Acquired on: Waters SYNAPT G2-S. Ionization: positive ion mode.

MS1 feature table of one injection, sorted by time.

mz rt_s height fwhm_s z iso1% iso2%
192.946 175 1.9e2 1 - - -
199.177 175 1.5e2 14 - - -
116.022 175 1.1e2 5 - - -
213.885 175 9.6e1 5 - - -
182.958 175 2.3e2 13 - - -
429.250 175 2.1e2 3 - - -
136.916 175 2.0e2 3 - - -
219.054 175 1.5e2 7 - - -
230.891 175 1.5e2 4 - - -
222.955 175 9.8e1 6 - - -
301.074 175 2.4e2 6 - - -
141.929 175 1.7e2 7 - - -
135.075 175 1.2e2 3 - - -
280.870 175 8.9e1 3 - - -
268.912 175 3.0e2 4 - - -
131.076 175 1.3e2 10 - - -
101.957 175 1.1e2 6 - - -
190.931 175 1.0e2 7 - - -
174.122 176 1.2e2 5 - - -
112.961 176 1.1e2 7 - - -
187.122 176 1.3e2 8 - - -
105.027 176 1.2e2 8 - - -
138.982 176 1.1e2 7 - - -
94.959 176 9.1e1 9 - - -
192.155 177 4.6e2 4 - - -
156.039 177 2.3e2 4 - - -
223.907 177 1.1e2 6 - - -
152.975 177 1.1e2 7 - - -
137.958 177 2.5e2 6 - - -
181.929 177 1.8e2 4 - - -
162.932 177 1.6e2 4 - - -
114.061 177 1.1e2 4 - - -
92.994 177 8.5e1 6 - - -
191.912 179 1.0e2 6 - - -
172.129 179 1.8e2 6 - - -
139.958 179 1.8e2 5 - - -
284.238 179 1.6e2 6 - - -
126.981 179 1.6e2 8 - - -
124.950 179 1.1e2 6 - - -
207.984 179 1.1e2 5 - - -
312.844 179 9.4e1 3 - - -
179.062 180 9.0e1 5 - - -
130.002 180 1.4e2 7 - - -
151.917 180 1.2e2 6 - - -
186.920 180 1.1e2 5 - - -
200.143 181 3.1e2 7 - - -
161.091 181 1.5e2 11 - - -
136.916 181 1.2e2 7 - - -
194.114 181 2.8e2 2 - - -
142.957 181 2.0e2 6 - - -
136.926 182 3.1e2 6 - - -
122.054 182 2.3e2 3 - - -
142.961 182 1.8e2 2 - - -
100.950 182 3.4e2 6 - - -
301.078 182 3.0e2 8 - - -
413.273 182 2.3e2 2 - - -
250.955 182 1.6e2 2 - - -
166.954 182 1.6e2 7 - - -
150.908 182 1.3e2 2 - - -
213.888 182 1.1e2 3 - - -
182.980 182 8.7e1 4 - - -
219.934 182 2.3e2 8 - - -
247.892 182 9.4e1 4 - - -
191.915 183 1.3e2 2 - - -
135.074 183 1.1e2 3 - - -
131.944 183 8.9e1 3 - - -
192.935 183 2.1e2 3 - - -
207.982 183 1.2e2 4 - - -
281.102 183 1.1e2 5 - - -
279.865 183 1.2e2 9 - - -
114.956 183 1.2e2 3 - - -
109.963 183 1.0e2 4 - - -
162.931 184 2.0e2 3 - - -
141.977 184 1.7e2 3 - - -
170.091 184 1.7e2 4 - - -
168.949 184 1.4e2 3 - - -
193.930 184 1.3e2 2 - - -
140.966 184 1.4e2 3 - - -
281.052 184 9.5e1 6 - - -
156.037 184 3.6e2 3 - - -
125.980 184 2.6e2 5 - - -
312.328 184 1.8e2 3 - - -
174.124 184 1.3e2 4 - - -
172.973 185 1.4e2 4 - - -
134.022 185 1.2e2 3 - - -
137.959 185 3.2e2 12 - - -
133.922 185 1.4e2 5 - - -
131.077 185 1.4e2 4 - - -
201.886 185 1.1e2 3 - - -
214.139 186 1.5e2 7 - - -
181.930 186 1.4e2 4 - - -
92.960 186 1.2e2 3 - - -
143.954 186 1.1e2 2 - - -
96.965 186 9.0e1 2 - - -
114.960 186 2.0e2 6 - - -
184.881 186 2.0e2 5 - - -
219.933 186 1.9e2 3 - - -
219.056 186 1.6e2 6 - - -
154.984 186 1.2e2 5 - - -
130.003 186 1.1e2 3 - - -
